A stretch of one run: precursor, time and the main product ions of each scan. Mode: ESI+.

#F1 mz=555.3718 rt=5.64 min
169.0448 18
187.0586 30
211.1299 91
237.1425 23
239.1554 16
245.0438 12
313.1050 12
331.1353 11
349.1910 11
357.1865 95
358.1889 39
381.2693 13
383.2020 29
385.2179 44
386.2139 13
387.2292 11
407.2741 60
409.2919 100
410.2883 41
411.3024 14
437.2302 17
553.3330 61

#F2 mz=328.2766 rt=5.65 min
105.0047 3
146.0568 4
159.0705 18
160.0700 4
168.0829 4
172.0717 8
184.0771 17
185.0079 5
185.0838 25
186.0882 7
192.0352 4
198.0885 7
199.0961 3
201.1142 3
203.0987 4
225.1213 4
230.1218 4
255.1226 4
263.1159 5
270.2040 4
277.1422 3
326.2447 100

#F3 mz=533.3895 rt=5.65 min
69.0706 5
95.0879 10
97.0667 11
107.0853 4
111.0824 14
115.0729 8
119.0779 5
135.1177 23
137.1321 5
153.1282 100
154.1278 7
161.1290 7
163.1487 49
164.1535 8
171.1388 69
179.1423 12
181.1586 70
182.1619 5
199.1694 37
200.1698 5
301.2220 5
531.3967 7

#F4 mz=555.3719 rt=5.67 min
169.0558 6
187.0533 11
211.1297 59
212.1263 7
238.1386 7
239.1588 14
240.1636 7
273.1352 5
280.1534 6
357.1867 53
358.1935 14
359.1821 10
369.3780 8
383.1956 6
385.2178 22
386.2166 5
387.2293 5
409.2906 100
410.2885 21
427.2336 6
479.2675 6
553.3356 15

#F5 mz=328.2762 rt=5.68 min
81.0719 5
137.0265 4
146.0260 6
159.0683 34
160.0661 4
168.0747 5
169.0844 4
172.0739 25
184.0753 24
185.0834 17
186.0845 13
198.0901 5
202.1008 4
203.0170 5
217.0656 6
223.1174 4
231.0704 6
271.1794 5
314.8697 4
325.9282 2
326.2485 100

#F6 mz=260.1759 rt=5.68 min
146.0645 18
147.0677 13
168.1739 21
175.0613 100
176.0738 19
184.0728 26
186.0578 36
189.0788 16
190.0793 14
201.0691 20
212.1541 12
230.1606 29
244.1666 19
258.1458 30
258.2687 14

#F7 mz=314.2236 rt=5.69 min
118.0647 20
137.0936 32
140.9867 22
146.0568 52
147.0754 17
168.0747 16
172.0813 19
175.0632 100
176.0674 17
186.0463 44
187.0509 32
224.1087 22
228.1151 21
240.1593 17
260.0566 17
301.0451 24
312.1912 46

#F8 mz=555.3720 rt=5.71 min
169.0458 7
170.0473 6
181.1615 4
185.0167 4
187.0634 6
190.0619 5
211.1308 64
212.1357 6
239.1600 38
240.1554 8
284.6847 5
357.1925 57
358.1870 12
359.1921 9
385.2203 31
386.2289 5
407.2665 8
409.2954 100
410.2947 18
411.3026 8
552.6416 5
553.3397 8

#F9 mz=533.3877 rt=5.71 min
83.0843 4
85.1018 4
91.0545 3
97.0699 6
98.1073 3
99.0899 3
107.0879 4
111.0820 13
129.0984 5
135.1191 12
136.1178 4
153.1280 100
154.1339 9
163.1487 44
164.1500 10
171.1391 38
173.1570 3
181.1573 49
182.1628 8
199.1696 35
200.1745 7
468.3625 3

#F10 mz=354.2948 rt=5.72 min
159.0647 48
172.0768 100
173.0797 32
174.1276 19
184.0729 27
212.0336 19
228.1345 18
242.1590 16
270.1833 22
314.2255 17
352.2592 15

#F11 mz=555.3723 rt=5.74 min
158.9959 5
169.0486 15
182.1673 5
187.0568 9
211.1306 48
214.1277 6
233.0911 5
239.1611 29
240.1603 5
245.0348 6
286.1825 5
300.0848 5
313.0977 10
327.1045 7
334.0195 6
357.1888 88
385.2205 31
409.2935 100
410.2988 18
411.3096 8
423.1959 5
503.3281 6

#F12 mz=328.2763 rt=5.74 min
159.0724 100
160.0747 30
172.0771 76
184.0735 36
185.0780 29
190.0889 36
191.0303 28
209.0891 26
216.1003 28
219.1469 30
227.1062 40
245.1047 36
255.1281 46
256.1842 24
298.1447 55
299.0919 26
326.2552 78
326.3982 25

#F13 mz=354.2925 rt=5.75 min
146.0574 42
159.0692 100
172.0779 77
173.0784 34
184.0775 30
186.0853 39
198.0967 27
213.1402 29
213.8573 32
214.1277 67
228.1352 39
270.1737 25
282.1853 38
284.2126 45
285.9669 31
302.1422 29
313.2217 30
324.3287 34
352.2615 49

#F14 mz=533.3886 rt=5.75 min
69.0715 4
83.0851 6
93.0729 6
95.0883 8
107.0849 5
111.1159 6
121.0996 4
125.1218 4
135.1199 9
153.1287 100
154.1271 4
163.1478 71
164.1501 12
171.1385 49
172.1431 7
181.1604 84
182.1715 6
189.1497 4
189.9483 3
199.1694 47
200.1716 5
307.1262 3

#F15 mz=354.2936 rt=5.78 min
128.1044 26
159.0701 86
172.0784 100
173.0784 37
174.0945 23
184.0821 68
187.0952 18
198.0892 30
215.1268 21
219.1656 40
270.1841 24
284.2017 30
295.9254 26
352.2650 63

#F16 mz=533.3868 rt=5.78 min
81.0686 4
85.0596 5
97.0671 5
107.0878 9
109.1046 5
111.0895 6
121.1026 8
125.0968 5
135.1190 36
136.1182 11
153.1288 100
154.1322 12
158.1210 4
163.1493 67
164.1512 10
171.1386 47
172.1405 12
181.1590 65
182.1634 9
199.1692 75
200.1752 18
292.3617 5

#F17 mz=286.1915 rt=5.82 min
143.0756 5
146.0645 11
159.0701 16
160.0740 7
161.0790 4
162.0559 7
166.1301 11
171.0710 5
172.0812 5
174.0562 7
175.0630 65
176.0721 12
184.0813 9
186.0558 100
187.0539 13
188.0658 21
195.0144 8
200.0707 12
216.0993 5
237.1264 5
280.1639 7
284.3188 8

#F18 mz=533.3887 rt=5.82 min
69.0707 2
79.0530 2
83.0882 4
93.0697 3
95.0891 5
97.0727 6
107.0867 5
111.0892 4
135.1178 25
136.1193 3
139.1135 4
153.1284 100
154.1283 4
163.1493 52
164.1524 6
171.1395 42
172.1443 8
181.1587 66
182.1629 7
199.1694 41
200.1737 6
430.8774 2

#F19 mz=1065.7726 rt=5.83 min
111.0481 6
129.0569 5
153.1288 49
154.1343 6
163.1490 18
171.0621 6
171.1372 81
172.1413 12
181.1587 53
182.1602 5
189.1468 29
199.1689 100
200.1723 10
217.1804 46
239.0922 8
257.1049 5
275.1147 6
293.1208 21
294.1271 9
369.2960 28
387.3111 31
388.3237 7

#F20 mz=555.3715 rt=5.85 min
98.9803 7
169.0510 7
186.0843 4
187.0681 6
211.1260 45
212.1367 10
239.1626 13
249.1617 6
286.1703 6
287.1376 5
327.0994 5
328.1262 8
357.1900 67
358.1902 7
385.2199 13
391.1648 6
396.2871 7
409.2944 100
410.2903 13
455.1445 5
539.3259 8

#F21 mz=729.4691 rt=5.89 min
130.9767 13
169.0513 12
183.1745 14
215.0794 12
239.1637 23
315.1061 49
333.1244 22
344.2538 11
372.1642 12
385.2315 13
399.2652 13
437.3195 94
438.3280 20
531.2746 13
532.2741 13
583.3784 26
584.3947 13
589.5146 13
591.5361 11
616.5916 11
685.4316 100
686.4408 49

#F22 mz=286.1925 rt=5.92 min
118.0648 7
130.0665 6
146.0603 16
147.0724 18
159.0678 21
160.0743 6
174.0556 5
175.0640 70
176.0760 4
186.0584 100
188.0767 23
192.0707 5
196.0665 6
200.0734 19
202.0828 19
214.0991 5
242.1590 6
267.7477 8
284.3407 10

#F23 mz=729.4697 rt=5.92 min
169.0482 20
217.1785 10
239.1638 13
240.1694 10
276.1036 10
315.1060 100
331.1357 14
333.1101 34
333.3548 13
395.2735 9
396.1991 11
437.3252 74
438.3296 25
503.2434 12
531.2751 43
583.1553 9
583.3812 31
584.3819 19
685.4359 79
686.4376 86
687.4423 19
727.4713 8

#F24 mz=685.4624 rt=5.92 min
287.1853 9
297.1320 10
298.2208 9
309.9355 7
353.2624 100
354.2751 25
510.0557 7
553.3163 11
584.1254 11
610.1827 8

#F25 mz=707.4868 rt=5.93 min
85.0305 11
97.0684 7
111.0522 14
147.0701 11
153.1273 13
163.1488 61
164.1513 8
171.1413 21
181.1600 75
182.1649 12
191.1813 28
193.0916 7
199.1691 100
200.1736 31
201.0799 10
209.1862 9
217.1802 7
227.2016 7
239.1003 13
257.1044 13
275.1128 11
293.1181 18

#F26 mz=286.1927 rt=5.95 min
135.0715 5
146.0595 11
147.0651 13
148.0746 9
154.0596 6
170.0600 5
172.0817 6
173.0781 5
174.0558 12
175.0643 72
180.0633 6
183.0800 6
186.0547 100
188.0705 10
190.0885 5
198.0890 5
200.0755 11
201.1085 6
214.0248 9
216.0625 7
228.1348 7
284.2981 7

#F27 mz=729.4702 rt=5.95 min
168.0124 11
169.0516 11
174.0859 9
239.0844 7
239.1534 9
315.1040 19
316.1158 9
333.1226 8
370.2982 7
437.3216 23
531.2871 5
532.2751 6
583.3799 17
589.5375 7
685.4373 100
686.4338 61
687.4474 23
688.4457 6
689.5056 5

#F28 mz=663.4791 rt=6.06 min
147.1120 9
149.0305 6
173.1205 7
260.1787 7
261.1461 9
266.0825 9
303.0849 6
327.0818 14
329.0987 7
383.1386 32
427.1566 7
439.2071 42
440.2036 13
485.0361 6
495.2680 100
496.2706 27
497.2767 16
551.3317 72
552.3391 9
607.4013 24
608.3724 10
661.3167 14

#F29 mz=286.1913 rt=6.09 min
103.0546 9
114.9552 9
131.0716 13
144.0993 9
146.0570 23
147.0715 11
156.0835 8
171.1046 8
172.0832 9
174.0479 15
175.0637 50
176.0592 13
186.0568 100
187.0686 11
188.0703 22
189.0791 10
190.0796 13
197.0764 9
198.0924 9
200.0673 22
202.0807 19
225.1694 12

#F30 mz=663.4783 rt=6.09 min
147.1142 7
252.0582 8
301.1339 9
307.1068 11
328.0808 18
383.1420 50
384.1433 8
392.1749 8
406.3499 7
439.2026 69
440.2110 16
441.1994 7
465.0854 8
495.2625 89
496.2632 38
551.3326 100
552.3348 40
593.5140 9
607.3911 59
607.6008 10
608.3956 8
661.3044 8

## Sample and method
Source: Pseudomonas aeruginosa
MS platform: microTOF LC
Genotype: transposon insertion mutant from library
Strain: PA14
Extract: ethyl acetate/methanol
Data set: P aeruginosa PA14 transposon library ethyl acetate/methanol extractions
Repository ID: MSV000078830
